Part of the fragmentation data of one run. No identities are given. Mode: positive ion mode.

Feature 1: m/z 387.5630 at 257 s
251.1508	12
240.1360	24
215.1025	15
188.1106	12
187.1082	100
183.1497	12
176.1192	19
152.1454	10
142.0847	14
129.1018	39
116.0707	82
110.0719	40
86.0966	22
70.0656	29

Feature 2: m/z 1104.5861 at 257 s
1104.5845	91
999.5391	12
887.4581	10
886.4553	20
875.4767	15
874.4753	18
842.4487	10
729.4097	10
728.4064	37
727.4037	100
622.3626	10
509.2764	11
323.1738	14
230.1147	10

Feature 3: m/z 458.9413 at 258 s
251.1518	26
240.1349	20
223.1561	16
217.0826	30
189.0880	15
187.1449	27
187.1087	29
183.1502	32
142.1232	19
129.1024	28
116.0707	100
110.0716	41
86.0966	61
70.0655	29

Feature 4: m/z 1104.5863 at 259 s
1104.5846	83
999.5410	11
887.4570	8
886.4601	16
875.4741	17
874.4744	20
842.4487	12
729.4088	8
728.4079	35
727.4054	100
622.3634	10
509.2759	9
323.1735	15
230.1146	12

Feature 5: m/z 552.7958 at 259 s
410.2070	30
392.1958	38
323.1740	40
295.1437	28
263.1404	33
245.1299	31
231.1207	57
230.1149	50
203.1228	100
155.1183	62
129.1024	31
120.0807	39
86.0965	62
70.0656	29

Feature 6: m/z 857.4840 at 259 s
857.4846	25
659.3441	18
589.3100	20
588.3074	54
514.3059	10
491.2530	8
345.1868	17
344.1843	100
316.1678	8
270.1835	7
245.1292	11
227.1039	20
217.1345	12
199.1457	7

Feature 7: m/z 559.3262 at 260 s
548.3606	14
435.2755	20
358.1393	25
322.1902	23
305.1638	16
244.0945	50
228.1356	21
226.0833	14
216.0993	16
213.1609	30
200.1406	17
185.1659	100
86.0968	57
72.0812	22

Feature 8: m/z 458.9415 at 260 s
251.1524	27
240.1365	23
223.1573	16
217.0833	26
189.0876	16
187.1448	31
187.1089	33
183.1499	33
142.1229	25
129.1027	29
116.0709	100
110.0716	33
86.0965	67
70.0657	28

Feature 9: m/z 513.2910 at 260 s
472.2963	18
455.2693	40
427.2742	19
358.2146	12
342.1833	41
246.1209	12
245.1170	100
227.1046	10
217.1351	32
199.1455	10
195.1148	13
171.1499	34
120.0812	33
70.0656	15

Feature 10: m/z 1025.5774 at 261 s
1025.5791	49
829.4464	13
828.4409	49
827.4386	100
783.4769	5
782.4733	16
781.4686	43
682.4023	5
653.4068	8
584.3348	12
583.3303	33
455.2694	9
342.1834	10
245.1166	6

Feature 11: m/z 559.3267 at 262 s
509.7748	19
358.1387	25
322.1902	17
247.1449	34
244.0941	49
228.1351	17
227.1039	22
219.1504	74
217.1349	47
213.1603	27
185.1661	81
120.0814	100
86.0968	46
72.0812	23

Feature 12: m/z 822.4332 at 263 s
770.3942	6
769.3911	14
613.3410	12
585.3466	7
359.1777	19
358.1750	100
346.1798	7
341.1489	16
299.1374	7
261.1218	12
244.0947	7
243.1102	6
226.1196	39
198.1249	9

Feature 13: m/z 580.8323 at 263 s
421.2597	16
326.1744	24
324.1820	18
245.1301	25
227.1045	43
217.1350	54
199.1453	76
199.1093	16
175.1200	21
171.1501	100
169.0981	23
141.1031	15
120.0814	21
72.0813	15

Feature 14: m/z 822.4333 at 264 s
770.3956	6
769.3908	13
613.3418	13
585.3447	7
359.1782	18
358.1754	100
346.1796	7
341.1491	17
261.1214	12
245.1311	6
244.0945	6
243.1103	7
226.1201	43
198.1248	7

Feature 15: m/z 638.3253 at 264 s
583.3306	6
427.2102	7
426.2060	23
374.1738	8
264.1446	16
263.1411	100
245.1307	8
227.1043	14
226.1568	6
217.1355	7
213.1614	18
185.1662	16
136.0764	23
129.1027	7

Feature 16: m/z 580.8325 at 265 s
421.2600	15
326.1745	25
324.1825	19
305.1631	15
245.1306	26
227.1042	44
217.1352	57
199.1454	77
175.1199	23
171.1503	100
169.0983	24
141.1028	16
120.0811	22
72.0809	17

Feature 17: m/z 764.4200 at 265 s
665.3635	16
664.8619	36
664.3593	46
526.2909	12
501.7776	11
427.2231	12
327.1771	9
326.1740	49
314.1375	16
298.1786	9
228.1074	13
227.1042	100
201.1242	9
199.1091	28

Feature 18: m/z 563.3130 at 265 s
286.1867	9
285.1826	65
279.1359	46
235.1460	9
226.1572	10
217.0836	11
186.1126	32
158.1186	27
136.0766	100
129.1023	11
120.0810	10
116.0709	45
72.0813	24
70.0657	10

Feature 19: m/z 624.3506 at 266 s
622.0347	100
540.0112	12
477.9941	4

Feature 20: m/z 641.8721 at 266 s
583.3295	44
455.2698	27
342.1846	27
264.1445	30
263.1410	100
244.1674	77
227.1042	26
226.1568	37
217.1365	23
185.1658	26
171.1501	37
136.0764	33
129.1026	31
70.0656	25

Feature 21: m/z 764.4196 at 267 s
665.3608	15
664.8610	32
664.3589	38
526.2924	11
501.7769	10
427.2221	10
326.1738	45
314.1365	15
298.1786	10
244.1304	20
228.1071	12
227.1040	100
201.1246	10
199.1084	27

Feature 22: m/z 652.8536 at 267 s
613.3391	15
585.3442	16
403.2020	14
346.1798	13
318.1515	14
317.1479	100
300.1220	34
245.1302	13
220.0944	22
217.1348	17
213.1614	24
212.1042	45
185.1662	27
136.0762	30

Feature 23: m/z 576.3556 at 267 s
410.2565	10
230.1588	13
229.1564	100
227.1040	8
226.1568	15
213.1614	19
197.1297	8
185.1658	60
169.1343	12
155.0829	13
129.1027	11
86.0970	20
72.0812	11
70.0655	13

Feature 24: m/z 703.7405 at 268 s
701.4274	74
638.3623	32
638.0283	71
637.6945	100
637.3597	84
584.3332	33
583.3303	89
351.2163	34
325.2262	37
245.1306	34
227.1045	34
226.1568	90
171.1502	55
129.1027	70

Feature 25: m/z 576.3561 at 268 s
229.1567	100
227.1044	14
226.1573	26
217.1356	15
213.1609	21
199.1088	12
197.1298	15
185.1656	59
169.1345	18
155.0824	17
136.0761	13
129.1028	26
86.0970	33
70.0656	16

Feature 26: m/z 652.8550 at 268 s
613.3409	17
585.3458	17
346.1803	17
317.1483	100
300.1218	38
245.1306	15
220.0948	24
217.1363	22
213.1606	28
212.1047	46
203.0678	18
185.1654	32
136.0761	36
70.0657	16

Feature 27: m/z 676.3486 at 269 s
376.1729	15
326.1744	10
264.1439	17
263.1412	100
245.1298	9
227.1038	8
226.1568	27
217.1350	14
181.0982	8
166.0870	11
129.1031	10
120.0814	13
104.0530	9
70.0655	14

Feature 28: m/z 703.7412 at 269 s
701.4283	63
638.0272	45
637.6940	66
637.3594	56
584.3337	32
583.3303	86
455.2701	35
325.2272	39
245.1314	39
227.1047	39
226.1571	100
217.1359	32
171.1503	60
129.1031	75

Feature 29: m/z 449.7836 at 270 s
431.2623	27
430.2609	100
414.2382	12
413.2363	24
231.1716	19
214.1318	26
197.1051	24
183.1508	26
169.1093	18
155.0826	12
142.0982	12
112.0872	13
86.0971	27
70.0656	26

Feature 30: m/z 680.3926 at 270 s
680.3884	26
566.3216	28
509.7757	29
453.2508	42
412.2247	25
340.1654	85
299.1383	32
268.1681	26
240.1725	23
229.1563	56
226.1207	43
155.0823	70
116.0712	100
86.0969	58

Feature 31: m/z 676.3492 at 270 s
566.3161	34
453.2505	42
412.2232	29
340.1646	79
299.1384	41
263.1413	58
229.1565	49
226.1566	38
226.1206	50
212.1048	30
155.0828	76
116.0713	100
86.0967	61
70.0654	38

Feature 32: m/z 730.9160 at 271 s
616.8420	33
560.2979	37
453.2505	40
412.2228	27
369.2168	66
341.2212	88
340.1645	98
299.1370	28
256.1310	44
229.1564	67
226.1201	46
183.1503	63
116.0711	100
86.0970	57

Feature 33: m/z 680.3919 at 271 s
566.3163	34
453.2503	51
412.2218	37
358.1737	37
340.1654	92
299.1378	48
281.1268	33
268.1673	32
229.1564	57
226.1203	77
212.1046	36
155.0822	72
116.0712	100
86.0970	82

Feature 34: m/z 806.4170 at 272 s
806.4166	100
641.3350	24
542.2668	14
492.2584	27
491.2549	91
326.1740	58
316.1678	15
265.1562	16
245.1302	15
227.1041	73
199.1088	17
169.0984	32
141.1030	16
120.0815	13

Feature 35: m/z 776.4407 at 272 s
776.4417	47
727.4085	61
726.9057	71
583.3296	54
245.1304	53
244.1673	96
230.1150	42
227.1045	81
226.1569	83
217.1350	43
197.1297	100
169.1343	94
129.1032	62
116.0709	41

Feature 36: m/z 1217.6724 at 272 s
1217.6685	100
990.5695	10
989.5626	21
988.5634	34
843.4506	25
842.4495	46
778.4252	11
721.4020	14
613.3404	26
598.3245	28
497.2765	25
473.2813	13
440.2545	17
230.1154	51

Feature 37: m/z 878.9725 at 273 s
769.3884	10
613.3379	8
585.3439	4
359.1764	18
358.1736	100
341.1473	14
299.1365	5
281.1255	4
261.1204	9
244.0939	5
243.1097	5
226.1192	35
213.1604	6
198.1243	7

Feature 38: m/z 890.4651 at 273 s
890.4632	17
784.3859	12
783.8853	14
702.8542	15
702.3530	21
359.1762	17
358.1735	100
341.1472	12
261.1215	11
226.1192	30
217.1344	11
213.1601	25
185.1650	16
136.0756	18

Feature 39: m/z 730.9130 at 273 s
560.2950	32
453.2460	44
369.2148	63
341.2202	86
340.1631	100
256.1304	45
245.1855	37
229.1549	96
226.1552	43
226.1194	75
183.1496	83
120.0809	73
116.0704	100
86.0964	91

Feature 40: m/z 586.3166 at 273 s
358.1740	100
341.1472	57
299.1368	86
281.1252	52
245.1290	39
226.1194	91
217.1335	49
213.1609	46
212.1028	67
185.1651	75
183.1490	39
136.0756	63
133.0608	59
70.0652	49

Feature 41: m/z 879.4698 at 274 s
769.3852	9
613.3348	8
359.1747	19
358.1719	100
341.1452	15
299.1345	5
281.1243	5
261.1197	10
244.0929	6
243.1087	6
227.1205	5
226.1180	38
213.1590	6
198.1232	7

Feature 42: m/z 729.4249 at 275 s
438.3077	13
354.2146	22
325.2231	14
311.1704	20
245.1857	38
227.1025	14
226.1543	38
226.1189	32
132.1014	24
129.1015	27
120.0803	100
101.0706	31
86.0960	44
84.0438	15

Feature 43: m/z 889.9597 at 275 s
783.8821	15
702.8510	15
702.3516	20
359.1745	18
358.1722	100
261.1191	12
245.1276	16
227.1024	15
226.1540	16
226.1185	32
217.1329	19
213.1591	28
185.1643	18
136.0750	20

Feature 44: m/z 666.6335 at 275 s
583.3221	23
473.2760	100
455.2645	15
376.2224	22
342.1810	20
245.1281	29
244.1646	40
227.1019	28
226.1545	28
217.1336	19
199.1436	36
171.1488	30
129.1011	21
70.0651	14

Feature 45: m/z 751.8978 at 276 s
728.3976	45
727.3959	100
509.2710	23
491.2597	21
410.2023	27
392.1913	39
323.1702	27
298.1748	28
280.1638	26
227.1014	22
226.1538	21
219.1330	27
199.1059	32
181.0955	24

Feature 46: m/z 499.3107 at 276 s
313.6899	18
265.1652	21
251.1481	24
239.1486	28
231.1686	21
229.1528	100
217.0805	25
187.1423	29
187.1056	21
183.1477	39
129.1011	16
110.0703	17
86.0956	65
70.0649	38

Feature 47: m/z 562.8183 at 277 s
472.2932	11
455.2643	22
427.2690	14
358.2056	11
342.1795	31
245.1136	100
217.1315	23
199.1422	38
195.1101	15
171.1474	38
136.0741	22
129.1012	14
120.0806	12
70.0647	16

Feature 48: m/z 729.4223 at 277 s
727.0139	50
726.6827	65
726.3483	50
342.1806	44
263.1373	93
227.1012	57
226.1534	78
217.1319	46
199.1057	44
169.1334	43
159.0898	100
136.0738	50
129.1006	84
120.0804	84

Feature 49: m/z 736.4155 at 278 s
701.4089	34
637.6779	35
637.3429	30
583.3152	39
325.2181	24
245.1245	23
227.0986	23
226.1509	70
217.1302	20
199.1402	100
171.1457	69
129.0995	43
120.0782	52
86.0947	29

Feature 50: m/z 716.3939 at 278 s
583.3145	42
496.3055	77
455.2580	36
397.2390	50
342.1756	56
298.1715	38
263.1339	58
244.1609	86
227.0986	100
226.1512	79
217.1291	34
199.1037	58
129.0995	60
120.0783	36

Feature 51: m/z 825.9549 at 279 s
728.3916	16
727.8906	49
727.3901	85
726.8882	100
583.3156	13
455.2592	7
245.1648	9
245.1260	14
244.1614	57
244.1250	31
226.1506	10
199.1404	8
171.1459	9
147.1098	7

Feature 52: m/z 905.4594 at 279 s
905.4583	39
740.3828	15
736.3594	30
735.3561	67
570.2804	17
492.2427	27
491.2396	100
471.2141	16
326.1640	47
268.1594	12
265.1487	10
245.1228	18
227.0974	46
217.1283	18

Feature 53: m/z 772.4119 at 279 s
673.3586	29
672.8565	68
672.3553	86
662.3844	14
583.3118	14
326.1641	53
322.1802	16
314.1268	17
245.1081	31
228.1002	11
227.0971	100
201.1188	15
199.1031	40
173.1241	15

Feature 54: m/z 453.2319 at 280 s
326.1636	16
245.1227	43
227.0971	67
218.1315	10
217.1284	63
199.1027	34
171.1084	11
169.0932	9
166.0819	48
143.1140	14
121.0806	11
120.0776	100
72.0790	14
70.0632	16

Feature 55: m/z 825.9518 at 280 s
728.3856	19
727.8871	46
727.3856	88
726.8841	100
583.3112	28
263.1329	46
245.1241	29
244.1598	71
244.1236	52
227.0968	17
226.1501	32
197.1238	17
169.1293	17
129.0984	17

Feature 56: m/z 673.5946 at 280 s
670.2621	19
573.8143	22
474.2666	21
473.2651	100
227.0972	19
226.1145	23
217.0769	36
211.1403	36
183.1446	54
159.0876	30
129.0988	28
116.0675	79
110.0685	46
70.0637	34

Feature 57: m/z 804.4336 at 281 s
751.3644	30
690.8619	34
690.3602	40
633.8193	32
516.2750	70
488.2801	36
453.2401	35
397.2397	30
340.1574	100
229.1513	62
226.1512	27
226.1155	42
116.0684	55
86.0950	44

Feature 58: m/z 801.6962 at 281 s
690.3608	45
583.3167	35
516.2751	70
496.3059	41
488.2801	36
453.2399	36
397.2390	44
340.1575	100
298.1720	36
229.1512	61
226.1518	39
226.1154	41
116.0685	58
86.0949	48

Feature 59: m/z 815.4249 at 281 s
758.3959	49
757.8914	48
701.8538	84
701.3500	100
645.3110	74
644.8108	88
516.2765	47
340.1583	77
229.1509	97
226.1158	54
129.1003	58
120.0782	55
116.0685	90
86.0950	69

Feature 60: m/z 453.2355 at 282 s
326.1660	18
245.1257	40
228.1028	14
227.0993	72
218.1340	11
217.1305	52
199.1050	36
171.1115	14
166.0836	49
143.1159	18
121.0805	14
120.0787	100
72.0800	18
70.0636	24

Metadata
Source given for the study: food metagenome
MS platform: maXis
Method: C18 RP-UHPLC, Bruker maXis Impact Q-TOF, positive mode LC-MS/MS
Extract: ethanol
Material: food and beverage
Project: Global Foodomics dataset 3500
